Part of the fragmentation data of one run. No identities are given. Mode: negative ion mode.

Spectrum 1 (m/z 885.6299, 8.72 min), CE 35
112.985 100
757.620 98
582.932 40
741.254 38
599.250 36
316.748 35
630.497 35
267.274 32
727.439 31
112.989 19
99.023 18

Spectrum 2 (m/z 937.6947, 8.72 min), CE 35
255.231 100
891.622 90
253.216 89
281.247 56
227.200 28
307.189 19
873.678 18
543.698 18
929.659 16
353.073 16
895.935 16
316.275 14
212.161 14
115.920 12
122.076 11

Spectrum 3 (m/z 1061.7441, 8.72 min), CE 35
112.985 100
281.247 49
744.743 40
239.189 36
432.296 36
675.381 34
474.673 33
169.847 31
289.302 30
149.965 24
103.968 23
124.957 22
114.837 22
104.926 18

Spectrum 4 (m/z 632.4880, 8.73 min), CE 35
356.279 100
462.146 25
129.073 25
237.770 24

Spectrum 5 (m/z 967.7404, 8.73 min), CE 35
255.231 100
295.226 67
281.247 29
297.243 21
311.220 15
412.183 10
967.726 9
431.410 9
785.116 9
909.392 8
390.298 8
214.066 8
419.053 8
949.713 8
472.686 8
293.211 8
264.180 7
275.264 7
726.451 7
495.217 7
183.894 6
146.899 6
155.901 6
135.822 6
128.860 5
138.144 5
131.072 5

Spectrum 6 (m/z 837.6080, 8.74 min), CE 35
150.173 100
494.378 96
329.704 95
560.885 95
327.211 91
296.841 90
451.128 88
186.119 86
111.894 61
112.971 53

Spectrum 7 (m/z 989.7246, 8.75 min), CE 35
281.247 100
925.706 29
279.231 22
907.700 17
282.251 8
853.654 8
255.232 8
305.173 7
943.791 6
643.455 6
636.859 5
775.728 5
277.008 5
229.044 5
112.985 5
361.196 5
849.661 5
824.933 4
209.117 4
289.183 4
219.985 4
276.026 4
212.139 4
212.845 4
125.931 3
136.095 3

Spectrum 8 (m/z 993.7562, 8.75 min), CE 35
281.247 100
295.226 30
297.242 19
255.231 12
282.250 10
311.221 6
551.980 6
279.231 6
453.171 5
196.911 5
111.922 4
127.064 3

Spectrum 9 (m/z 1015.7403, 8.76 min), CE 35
112.985 100
281.248 42
255.232 32
207.168 25
959.792 24
266.304 21
226.873 19
138.033 18

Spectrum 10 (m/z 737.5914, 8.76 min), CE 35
327.321 100
597.310 92
689.238 88
583.274 86
281.156 83
453.716 80
194.017 79
207.062 69
114.933 54
87.947 51
105.927 49

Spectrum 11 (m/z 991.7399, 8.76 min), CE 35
281.247 100
279.232 33
293.210 14
282.251 12
155.107 11
372.758 10
255.232 10
328.778 9
478.781 9
376.221 9
162.976 7
139.837 7
172.074 7

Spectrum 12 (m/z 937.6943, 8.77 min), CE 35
255.232 100
253.216 60
281.247 56
891.621 50
773.591 43
227.200 37
197.117 20
873.676 16
137.096 15
745.597 14
179.107 12
459.717 10
276.235 8
200.124 8
164.989 8
129.083 6
113.954 6

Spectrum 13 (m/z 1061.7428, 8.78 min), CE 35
112.985 100
281.247 45
899.502 36
387.699 32
260.298 29
337.744 28
282.075 27
135.098 23
152.930 22
125.068 21
114.134 20
121.111 20
114.900 18
106.965 18
110.110 16

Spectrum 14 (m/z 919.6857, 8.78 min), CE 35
741.605 100
873.698 33
255.232 20
855.666 13
281.247 10
227.201 5
248.126 4
225.221 4
283.080 4
228.254 4
201.892 4
141.100 3
115.909 3

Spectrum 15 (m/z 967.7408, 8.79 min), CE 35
255.231 100
281.247 57
295.226 50
327.217 20
297.241 14
283.263 9
288.813 9
278.704 8
847.987 8
352.372 8
284.020 7
279.042 7
190.026 7
154.992 7
181.869 7
154.959 7
124.043 7
136.136 7
146.951 6
121.024 6
127.131 6
130.825 6
132.823 5
126.134 5
108.868 5

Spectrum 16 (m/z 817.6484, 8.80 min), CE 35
757.619 100
281.247 82
553.408 66
215.128 57
817.650 54
197.117 26
153.127 23
442.818 11
689.784 11
505.934 10
168.042 9
472.500 9
376.814 8
573.637 8
234.958 8
180.150 7
159.923 6
167.209 6
126.908 5
116.973 5

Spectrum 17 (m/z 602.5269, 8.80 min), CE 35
232.927 100
560.051 94
205.222 86
505.337 81
266.004 80
550.511 76
467.401 72
330.972 71
95.980 69
307.981 69
294.104 68

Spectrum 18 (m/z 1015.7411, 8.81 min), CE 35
971.719 100
281.247 23
112.985 19
930.043 10
576.418 9
710.300 9
345.757 9
237.271 7
958.767 7
293.067 7
221.767 7
231.291 7
271.712 7
276.691 7
139.848 6
135.928 5
104.864 5
111.955 4

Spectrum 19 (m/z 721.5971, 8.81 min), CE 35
721.600 100
97.066 76
675.570 39
281.248 29
457.353 22
332.810 21
159.066 19
95.050 19

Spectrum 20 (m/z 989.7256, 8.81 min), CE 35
281.247 100
279.231 38
925.708 20
907.700 11
255.232 11
643.456 9
825.619 8
305.174 7
853.660 6
289.179 5
253.216 5
282.251 5
137.060 4
921.601 4
943.711 4
696.249 4
237.148 3
179.107 3
237.188 3
368.673 3
207.102 3

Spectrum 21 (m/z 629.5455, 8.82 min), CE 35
173.407 100
147.308 40
147.319 38
147.328 24
147.298 22
145.643 15
82.702 14
251.388 14
434.590 14
237.693 13
147.289 13
84.839 13
141.275 13
119.476 13
97.470 12
159.444 12
127.000 12
265.127 12

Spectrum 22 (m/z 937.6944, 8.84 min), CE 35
255.231 100
253.216 82
891.621 80
281.247 58
773.589 25
873.678 21
227.200 21
153.092 15
307.189 14
567.329 14
705.096 13
765.744 13
321.370 13
171.102 12
336.112 11
155.988 10
286.881 10
220.890 10
152.052 8
119.908 8
125.014 7

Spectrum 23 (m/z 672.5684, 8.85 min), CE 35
104.858 100
132.846 86
519.002 81
440.206 75
236.091 75
278.805 72
103.125 70

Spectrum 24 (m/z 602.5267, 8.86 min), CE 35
173.408 100
138.394 11
423.352 10
165.751 10
144.936 10
130.399 9
111.023 9
124.261 9
200.690 9
89.533 8
121.251 8

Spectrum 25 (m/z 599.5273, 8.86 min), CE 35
463.272 100
553.322 51
584.102 25
345.082 19
273.974 19
545.123 18
76.928 18
269.105 18
435.852 17
375.754 17

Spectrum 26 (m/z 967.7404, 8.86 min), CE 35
255.232 100
281.247 86
859.527 22
492.898 21
240.931 18
269.698 17
435.289 17
253.215 16
903.105 16
320.119 16
295.096 15
264.170 15
116.097 14
144.117 12
98.041 10

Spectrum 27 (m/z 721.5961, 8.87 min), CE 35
721.601 100
97.066 61
457.355 35
159.066 20
95.050 17
128.860 16
519.660 15
551.049 15
226.035 14
613.966 14
471.536 14
195.024 13
333.953 13
382.458 13
135.077 11

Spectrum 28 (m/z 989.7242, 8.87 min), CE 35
281.247 100
279.231 26
925.707 19
825.621 10
253.216 8
907.696 8
643.452 8
255.232 7
305.174 7
307.189 6
289.180 5
197.117 5
943.703 5
179.106 4
761.880 4
379.309 3
461.458 3
345.085 3
152.952 3
287.163 3

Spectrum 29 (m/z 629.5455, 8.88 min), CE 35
518.391 100
181.844 90
555.611 84
289.903 83
115.021 83
220.754 75
119.161 72

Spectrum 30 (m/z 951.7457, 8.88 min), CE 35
255.231 100
281.247 49
295.225 38
521.616 27
509.091 25
297.240 25
514.865 23
253.216 22
361.665 22
322.686 21
237.272 21
292.756 21
99.137 14
97.058 13

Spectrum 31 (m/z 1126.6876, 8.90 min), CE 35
944.701 100
1043.493 64
741.940 63
707.083 58
367.203 53
181.149 53
170.955 47
183.912 47
167.905 46
112.985 45
198.867 44
120.086 39

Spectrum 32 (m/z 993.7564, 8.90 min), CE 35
281.247 100
947.708 49
283.263 47
295.226 18
255.232 17
293.210 12
297.242 10
279.231 9
382.232 9
447.071 8
747.578 8
502.302 8
737.670 7
166.909 7
170.951 6
150.864 6
176.844 5
144.926 5
169.183 5
102.075 4

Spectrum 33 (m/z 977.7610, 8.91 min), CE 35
281.248 100
648.688 73
451.414 66
282.251 64
932.711 64
256.234 54
153.171 50
111.858 46
145.192 40
97.122 26

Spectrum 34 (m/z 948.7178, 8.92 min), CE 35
281.247 100
255.231 79
282.250 65
663.799 53
815.254 51
194.247 50
634.209 48
266.732 47
299.146 44
366.933 43
266.274 41
284.973 40
227.806 39
126.966 31
109.065 29

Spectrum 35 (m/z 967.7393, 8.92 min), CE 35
281.247 100
255.231 86
327.216 17
939.138 13
180.014 12
885.446 12
209.117 12
420.846 12
244.142 12
766.043 11
223.234 11
437.178 11
157.870 11
196.103 10
132.140 9

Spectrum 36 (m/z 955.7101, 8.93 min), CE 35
909.646 100
777.541 40
819.582 32
255.232 18
281.247 8
315.075 7
418.376 7
817.503 7
631.812 7
433.963 7
670.935 7
351.373 7
254.863 7
229.937 6
121.900 5
98.090 4
101.946 4

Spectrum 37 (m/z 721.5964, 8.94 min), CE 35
721.601 100
675.563 57
204.193 56
463.272 53
409.057 52
236.770 52
653.744 51
633.992 50
358.327 49
570.302 48
90.949 47
151.167 43
189.933 43

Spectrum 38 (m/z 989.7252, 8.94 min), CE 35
281.247 100
279.231 30
925.711 11
174.955 11
825.624 10
867.670 9
255.231 8
146.960 7
307.189 6
643.458 5
305.174 5
907.693 5
797.632 5
943.709 4
287.164 4
383.889 4
253.216 4
297.346 4
197.117 4
452.934 3
376.890 3
224.856 3
283.263 3
232.080 3
133.890 3
227.201 3

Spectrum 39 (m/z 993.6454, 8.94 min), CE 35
281.247 100
112.985 76
797.652 75
283.263 51
180.972 24
947.708 23
295.226 17
293.211 12
869.916 11
224.205 10
280.074 10
279.232 10
255.233 9
878.625 9
288.275 8
183.228 8
134.093 7
114.004 6
101.924 5

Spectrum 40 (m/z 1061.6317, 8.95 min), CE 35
112.985 100
446.874 33
299.357 32
281.248 30
633.134 30
830.178 29
356.726 26
537.755 26
308.021 26
297.780 26
187.178 24
167.937 22

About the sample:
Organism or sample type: Homo sapiens
Acquired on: Obitrap ID-X Tribrid
Material: tibial bone
Time: 872 days post-mortem
Decomposition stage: Skeletonised
Method: HILIC, negative ESI, metabolomics
Clinical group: deceased body donor
Title: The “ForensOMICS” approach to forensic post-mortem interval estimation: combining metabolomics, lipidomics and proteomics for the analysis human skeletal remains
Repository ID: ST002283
